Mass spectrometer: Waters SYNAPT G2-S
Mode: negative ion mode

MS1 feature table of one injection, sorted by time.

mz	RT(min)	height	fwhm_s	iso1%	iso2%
264.985	6.51	1.3e4	5	-	-
481.038	6.51	1.2e4	6	-	-
340.999	6.51	1.2e4	6	20	-
441.086	6.51	7.9e3	4	-	-
530.044	6.51	7.5e3	4	-	-
380.958	6.51	6.4e3	6	-	-
375.052	6.51	4.4e3	4	-	-
514.997	6.51	3.3e3	5	-	-
676.165	6.53	1.8e4	4	-	-
658.191	6.53	1.7e4	3	32	-
425.057	6.53	1.7e4	4	18	-
258.992	6.53	1.2e4	17	12	-
414.148	6.53	1.1e4	3	-	-
217.018	6.53	1.1e4	6	-	-
362.983	6.53	1.0e4	6	-	-
694.154	6.53	9.2e3	4	-	-
512.068	6.53	8.8e3	4	-	-
477.044	6.53	7.9e3	5	-	-
369.084	6.53	7.0e3	5	-	-
328.062	6.53	6.4e3	4	-	-
624.140	6.53	6.1e3	4	-	-
643.245	6.53	6.1e3	5	-	-
526.049	6.53	5.7e3	5	-	-
405.143	6.53	5.4e3	4	-	-
188.036	6.53	4.8e3	4	-	-
663.122	6.53	4.1e3	6	39	-
215.999	6.53	3.6e3	5	-	-
179.035	6.53	3.3e3	5	-	-
780.001	6.53	3.1e3	5	-	-
264.056	6.55	1.5e4	4	15	-
840.173	6.55	1.4e4	5	36	26
167.038	6.55	1.1e4	6	-	-
730.996	6.55	1.1e4	7	31	28
593.109	6.55	1.1e4	4	31	32
744.054	6.55	9.4e3	4	-	-
889.178	6.55	8.7e3	4	-	-
184.098	6.55	7.9e3	4	-	-
494.002	6.55	7.2e3	5	22	-
218.997	6.55	7.0e3	5	-	-
326.090	6.55	6.5e3	4	-	-
762.027	6.55	5.9e3	4	-	-
325.095	6.55	4.2e3	5	-	-
543.006	6.55	4.2e3	4	-	-
587.091	6.55	3.6e3	4	-	-
448.102	6.55	3.4e3	6	-	-
560.982	6.55	3.4e3	7	-	-
618.157	6.55	3.1e3	4	-	-
793.058	6.55	3.0e3	5	-	-
574.104	6.56	1.3e4	4	30	-
713.022	6.56	1.3e4	5	31	23
267.092	6.56	1.3e4	5	-	-
137.060	6.56	1.3e4	8	9	-
511.976	6.56	1.1e4	7	18	17
556.060	6.56	8.1e3	8	29	-
681.143	6.56	5.2e3	5	36	-
317.082	6.56	5.0e3	5	-	-
135.045	6.56	4.1e3	9	-	-
965.990	6.56	4.1e3	6	39	-
948.017	6.56	3.8e3	5	-	-
626.158	6.56	3.8e3	4	-	-
428.029	6.56	3.8e3	6	-	-
277.076	6.56	3.4e3	9	-	-
215.039	6.56	3.3e3	4	-	-
498.122	6.56	3.2e3	5	-	-
447.025	6.58	1.8e4	5	-	-
344.101	6.58	9.2e3	5	-	-
514.097	6.58	9.1e3	5	-	-
639.149	6.58	7.9e3	5	39	-
285.147	6.58	6.9e3	4	-	-
559.024	6.58	5.7e3	5	-	-
550.106	6.58	3.7e3	8	-	-
362.093	6.58	3.7e3	3	-	-
543.073	6.60	2.3e4	6	26	9
180.043	6.60	1.8e4	5	-	-
510.017	6.60	8.1e3	5	27	-
329.125	6.60	7.3e3	4	-	-
254.982	6.60	6.5e3	7	-	-
831.197	6.60	6.3e3	4	-	-
693.083	6.60	5.7e3	4	-	-
513.054	6.60	5.3e3	9	31	-
872.208	6.60	3.7e3	4	-	-
451.056	6.62	2.5e4	5	21	-
644.077	6.62	2.2e4	5	29	14
423.062	6.62	2.1e4	5	22	-
182.046	6.62	2.0e4	5	10	-
218.013	6.62	1.3e4	8	10	-
717.016	6.62	1.3e4	4	30	-
297.146	6.62	1.2e4	4	-	-
685.173	6.62	1.0e4	4	-	-
209.049	6.62	8.5e3	6	-	-
679.102	6.62	8.4e3	4	-	-
545.044	6.62	8.1e3	4	-	-
472.161	6.62	6.6e3	5	-	-
327.157	6.62	5.6e3	4	-	-
728.147	6.62	4.7e3	4	46	-
672.073	6.62	4.4e3	4	-	-
952.013	6.62	4.3e3	4	-	-
335.045	6.62	3.6e3	6	-	-
997.367	6.62	3.5e3	4	-	-
879.071	6.62	3.1e3	4	-	-
379.035	6.62	3.0e3	12	-	-
413.093	6.63	5.9e3	4	-	-
670.161	6.63	5.8e3	4	-	-
345.041	6.63	5.4e3	8	-	-
279.055	6.63	4.0e3	6	-	-
686.048	6.63	4.0e3	7	-	-
274.039	6.63	4.0e3	7	-	-
387.061	6.63	3.3e3	5	-	-
195.811	6.63	3.3e3	10	-	-
203.002	6.63	3.3e3	12	-	-
601.119	6.65	1.6e4	5	30	14
335.136	6.65	1.2e4	7	17	-
317.034	6.65	5.5e3	9	-	-
197.808	6.65	4.1e3	10	-	-
801.086	6.67	2.4e4	6	36	21
233.086	6.67	2.2e4	5	15	-
267.136	6.67	1.7e4	5	17	-
387.142	6.67	1.7e4	4	19	-
230.024	6.67	1.3e4	4	-	-
597.123	6.67	8.1e3	5	32	-
1036.081	6.67	7.0e3	6	48	31
658.093	6.67	6.5e3	4	28	-
817.059	6.67	6.1e3	6	35	27
308.118	6.67	5.2e3	6	-	-
411.056	6.67	4.4e3	6	-	-
1052.054	6.67	3.1e3	7	-	-
335.095	6.67	3.1e3	7	-	-
365.997	6.68	2.9e4	5	13	-
582.065	6.68	1.5e4	6	27	20
736.116	6.68	1.4e4	6	42	18
920.183	6.68	1.2e4	4	42	33
409.119	6.68	9.5e3	4	-	-
251.141	6.68	9.5e3	5	-	-
287.108	6.68	8.8e3	5	-	-
624.140	6.68	8.2e3	5	31	-
243.081	6.68	8.0e3	5	-	-
276.055	6.68	8.0e3	4	-	-
193.052	6.68	7.9e3	5	-	-
233.013	6.68	7.8e3	5	-	-
410.151	6.68	7.8e3	5	-	-
480.043	6.68	7.8e3	6	-	-
588.074	6.68	7.7e3	6	28	-
565.160	6.68	7.3e3	9	-	-
225.125	6.68	6.8e3	4	-	-
289.087	6.68	6.6e3	5	-	-
462.137	6.68	6.4e3	9	-	-
778.173	6.68	6.3e3	5	48	-
479.112	6.68	5.8e3	5	41	-
457.119	6.68	5.8e3	5	-	-
542.084	6.68	5.7e3	7	-	-
1155.176	6.68	5.4e3	4	-	-
340.000	6.68	5.4e3	4	-	-
663.123	6.68	5.4e3	5	38	-
942.164	6.68	4.5e3	4	-	-
327.110	6.68	4.4e3	6	-	-
149.060	6.68	3.9e3	7	-	-
391.119	6.68	3.7e3	6	-	-
823.068	6.68	3.7e3	6	36	-
369.054	6.68	3.7e3	5	-	-
250.969	6.68	3.4e3	4	-	-
431.024	6.68	3.2e3	5	-	-
150.032	6.68	3.0e3	10	-	-
134.061	6.70	1.7e4	6	-	-
299.162	6.70	1.3e4	4	-	-
674.067	6.70	1.2e4	6	31	-
411.128	6.70	5.2e3	4	-	-
277.993	6.70	4.7e3	4	-	-
464.048	6.70	4.3e3	6	-	-
279.019	6.70	4.0e3	4	-	-
339.124	6.70	4.0e3	7	-	-
255.054	6.70	3.8e3	5	-	-
693.126	6.70	3.8e3	5	-	-
348.088	6.70	3.5e3	5	-	-
450.110	6.70	3.4e3	7	-	-
188.093	6.72	2.0e4	8	11	-
463.151	6.72	1.4e4	5	-	-
413.045	6.72	1.1e4	5	-	-
189.077	6.72	9.1e3	4	-	-
304.051	6.72	7.7e3	4	-	-
277.003	6.72	7.5e3	5	-	-
759.141	6.72	7.2e3	6	44	-
972.154	6.72	5.9e3	6	51	-
686.032	6.72	5.5e3	5	-	-
528.010	6.72	4.8e3	4	-	-
197.047	6.72	4.3e3	5	-	-
349.095	6.72	3.8e3	4	-	-
441.087	6.72	3.8e3	7	-	-
664.046	6.74	2.4e4	6	31	-
451.035	6.74	1.8e4	5	-	-
637.198	6.74	1.3e4	5	35	-
285.146	6.74	1.2e4	8	16	-
399.101	6.74	1.1e4	4	-	-
558.076	6.74	9.4e3	6	33	-
822.168	6.74	5.8e3	6	-	-
717.017	6.74	5.4e3	6	-	-
252.985	6.74	5.4e3	5	-	-
634.122	6.74	4.1e3	5	-	-
427.127	6.74	4.1e3	7	-	-
377.147	6.74	3.8e3	9	-	-
424.186	6.74	3.5e3	7	-	-
